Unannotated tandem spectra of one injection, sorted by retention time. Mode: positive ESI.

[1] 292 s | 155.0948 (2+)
137.0909; 29 / 113.0911; 19 / 112.0873; 8 / 96.0643; 100 / 95.0610; 47 / 84.0644; 2
83.0611; 2 / 69.0536; 3 / 68.0502; 3

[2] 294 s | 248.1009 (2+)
248.1007; 79 / 230.1388; 100 / 212.1285; 4 / 202.1442; 4 / 202.1062; 3 / 189.0741; 3
184.1333; 11 / 130.0497; 9 / 115.0631; 9 / 91.0548; 3 / 86.0971; 4 / 84.0451; 4
71.0373; 7 / 69.0344; 3

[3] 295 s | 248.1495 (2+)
248.1472; 21 / 230.1389; 100 / 212.1281; 4 / 202.1432; 5 / 184.1334; 13 / 130.0502; 6
115.0630; 13 / 86.0970; 4 / 71.0374; 6 / 69.0343; 4

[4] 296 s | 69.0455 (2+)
69.0456; 100

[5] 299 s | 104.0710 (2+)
114.4261; 3 / 107.8852; 3 / 104.0716; 11 / 98.4091; 3 / 89.3866; 3 / 87.0449; 10
86.3690; 3 / 86.0606; 37 / 85.4683; 3 / 85.3864; 3 / 85.3061; 3 / 84.0438; 3
81.6335; 3 / 81.6171; 3 / 81.5587; 3 / 78.0872; 3 / 78.0828; 2 / 78.0756; 3
77.9503; 2 / 74.8333; 3 / 62.0609; 100 / 58.0660; 4

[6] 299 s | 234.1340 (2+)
234.1334; 100 / 217.1065; 5 / 216.1230; 44 / 209.6064; 4 / 198.1127; 47 / 180.1026; 4
162.1028; 3 / 156.1014; 3 / 138.0913; 9 / 116.0343; 14 / 109.0653; 13 / 107.8815; 3
99.0812; 3 / 98.0240; 4 / 93.5463; 3 / 90.0556; 97 / 81.0706; 19 / 79.0550; 4
77.9411; 3 / 72.0452; 8 / 70.0294; 5 / 55.0551; 4

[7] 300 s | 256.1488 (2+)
256.1511; 2 / 239.1218; 100 / 238.1212; 4 / 196.1163; 38 / 195.1130; 6 / 168.1208; 2
126.0750; 5 / 125.0711; 5 / 99.0633; 3 / 98.0605; 7 / 85.0290; 3 / 71.0692; 10
70.0659; 21

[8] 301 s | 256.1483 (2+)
239.1220; 100 / 238.1215; 3 / 196.1164; 33 / 195.1132; 5 / 168.1211; 4 / 126.0748; 5
125.0712; 6 / 99.0640; 4 / 98.0606; 6 / 85.0291; 3 / 71.0693; 9 / 70.0660; 21

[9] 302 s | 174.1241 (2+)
157.0974; 57 / 128.1073; 65 / 115.0870; 30 / 114.0915; 5 / 110.0971; 5 / 108.0811; 2
100.0763; 100 / 98.0606; 9 / 82.0660; 3 / 72.0817; 5 / 71.0739; 3 / 70.0662; 2
56.0504; 5 / 55.0551; 8

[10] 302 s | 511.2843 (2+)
511.2846; 100 / 331.1895; 3 / 300.3117; 2 / 201.1641; 1 / 187.1482; 2 / 148.0966; 1
144.1018; 7 / 131.0858; 2 / 130.0866; 9 / 117.0701; 3 / 105.0704; 3 / 95.0499; 1
93.0706; 2 / 91.0549; 7 / 85.0292; 40 / 84.0815; 4 / 82.1888; 1 / 81.0704; 1
79.0552; 4 / 67.0552; 4 / 60.0817; 8 / 58.0660; 4

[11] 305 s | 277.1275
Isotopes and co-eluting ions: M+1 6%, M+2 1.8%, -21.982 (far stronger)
277.1272; 100 / 85.9130; 1

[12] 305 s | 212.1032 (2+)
195.1120; 4 / 195.0767; 100 / 194.0809; 2 / 153.0657; 5 / 125.0713; 40 / 123.0111; 4
90.0922; 4 / 72.0816; 6 / 70.0659; 22 / 58.0660; 7

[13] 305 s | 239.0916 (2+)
239.0942; 6 / 221.0797; 6 / 196.1164; 100 / 195.1131; 12 / 191.0698; 10 / 175.0759; 6
173.0598; 11 / 168.1217; 9 / 163.0757; 5 / 149.0597; 4 / 145.0645; 5 / 133.0652; 5
126.0752; 5 / 125.0710; 5 / 121.0652; 4 / 107.0496; 5 / 99.0638; 5 / 98.0607; 6
95.0497; 7 / 91.0549; 6 / 71.0693; 16 / 70.0660; 34

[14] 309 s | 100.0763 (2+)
100.0763; 100 / 82.0659; 4 / 72.0815; 1 / 56.0504; 12 / 55.0552; 2

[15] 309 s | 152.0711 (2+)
152.0710; 100 / 135.1019; 2 / 134.0611; 1 / 124.0760; 41 / 106.0658; 1 / 96.2279; 1
96.0815; 10 / 96.0450; 5 / 94.0660; 1 / 85.2345; 1 / 84.0452; 4 / 81.0707; 1
81.0581; 1 / 79.0550; 3 / 78.0011; 1 / 77.9459; 1 / 73.0655; 5 / 69.0344; 11
68.0505; 2 / 59.0500; 1 / 58.9379; 1

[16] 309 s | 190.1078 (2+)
190.1074; 100 / 173.0924; 12 / 172.0969; 76 / 162.0547; 24 / 148.0612; 12 / 144.1029; 7
144.0660; 7 / 130.0867; 41 / 130.0652; 7 / 116.0713; 13 / 113.0604; 15 / 112.0760; 38
102.0554; 23 / 90.0558; 13 / 88.0401; 7 / 86.0609; 13 / 84.0452; 6 / 77.9230; 5
71.0501; 5 / 70.0660; 13 / 60.0454; 14 / 56.0505; 5

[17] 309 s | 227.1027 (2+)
227.1000; 12 / 210.0956; 79 / 209.0923; 100 / 182.1010; 15 / 181.0972; 42 / 169.1339; 2
128.1077; 4 / 125.0713; 10 / 85.0484; 6 / 84.0451; 31 / 77.9182; 2 / 71.0692; 13
70.0659; 81

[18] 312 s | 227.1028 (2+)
227.1019; 12 / 210.0957; 24 / 209.0924; 100 / 182.1001; 5 / 181.0975; 39 / 128.1076; 2
125.0712; 7 / 84.0451; 29 / 71.0694; 3 / 70.0660; 70

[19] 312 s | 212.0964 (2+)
212.0951; 20 / 195.0767; 100 / 153.0660; 4 / 125.0713; 38 / 70.0660; 20

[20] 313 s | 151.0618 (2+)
152.7833; 1 / 152.7699; 1 / 151.0616; 100 / 130.9805; 1 / 110.0353; 16 / 107.8720; 1
94.3211; 1 / 94.2937; 1 / 94.0406; 6 / 82.0455; 1 / 82.0406; 2 / 78.6506; 1
78.6387; 1 / 78.6293; 1 / 78.6240; 1 / 78.6037; 1 / 77.9400; 1 / 75.3151; 1
55.0300; 1

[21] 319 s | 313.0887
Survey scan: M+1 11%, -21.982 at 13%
313.0896; 100

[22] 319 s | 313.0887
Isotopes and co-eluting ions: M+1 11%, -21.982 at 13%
313.0895; 100

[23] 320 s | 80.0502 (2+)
80.0503; 100 / 53.0394; 2

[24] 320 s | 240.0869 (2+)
240.0866; 100 / 222.0767; 2 / 197.1189; 6 / 196.1160; 1 / 195.1125; 1 / 194.0814; 23
176.0705; 1 / 166.0866; 3 / 150.0549; 18 / 148.0756; 1 / 138.0553; 3 / 134.0602; 1
130.0864; 1 / 126.0546; 1 / 123.0682; 20 / 122.0601; 5 / 111.0448; 4 / 108.0449; 3
106.0655; 1 / 94.0658; 7 / 70.0661; 4 / 67.0551; 1

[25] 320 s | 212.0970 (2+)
212.0961; 11 / 195.0766; 100 / 153.0661; 4 / 125.0712; 32 / 70.0659; 16

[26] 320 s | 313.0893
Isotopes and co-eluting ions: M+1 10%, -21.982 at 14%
313.0895; 100 / 300.3667; 1

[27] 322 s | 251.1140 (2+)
251.1144; 100 / 233.1037; 91 / 205.1088; 44 / 177.1151; 2 / 160.0880; 5 / 150.1030; 5
136.0507; 21 / 125.0713; 9 / 114.0554; 3 / 110.0721; 5 / 108.0563; 5 / 81.0457; 7
77.9524; 2 / 70.0659; 12 / 68.0504; 3

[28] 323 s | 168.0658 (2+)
168.0656; 35 / 150.0551; 100 / 127.0392; 3 / 122.0604; 8 / 109.0291; 2 / 106.0655; 5
94.0657; 15 / 67.0551; 7

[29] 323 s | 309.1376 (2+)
274.1007; 100 / 256.0890; 22 / 176.0637; 59 / 175.0604; 47 / 166.0793; 42 / 165.0763; 43
148.0685; 22 / 130.0584; 66 / 129.0549; 80 / 128.0424; 73 / 127.0391; 83 / 112.0478; 43
111.0445; 51 / 110.0320; 58 / 109.0288; 78 / 85.0289; 22 / 84.0531; 23 / 83.0499; 40
82.0376; 38 / 81.0342; 63 / 70.0377; 45 / 69.0343; 96

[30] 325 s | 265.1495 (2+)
364.2467; 20 / 258.1686; 12 / 223.0965; 16 / 195.6361; 100 / 174.6124; 42 / 167.6045; 19
165.0546; 18 / 162.6126; 8 / 162.1129; 14 / 161.6044; 14 / 154.5966; 15 / 141.5888; 22
130.0499; 18 / 105.0705; 16 / 95.0859; 18 / 93.0706; 17 / 91.0551; 32 / 85.0292; 63
81.0707; 20 / 79.0550; 14 / 67.0551; 8 / 60.0817; 19

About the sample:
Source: Homo sapiens
Instrument: Thermo Q Exactive HF hybrid Orbitrap
Preparation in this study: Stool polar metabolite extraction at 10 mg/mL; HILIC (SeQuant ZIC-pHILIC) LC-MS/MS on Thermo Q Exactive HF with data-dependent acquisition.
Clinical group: peanut allergic
Time: infancy
Material: feces
Sample: allergic infant: Allergic infant; chromatography: HILIC; SeQuant ZIC-pHILIC (150 x 2.1 mm,5um)
Title: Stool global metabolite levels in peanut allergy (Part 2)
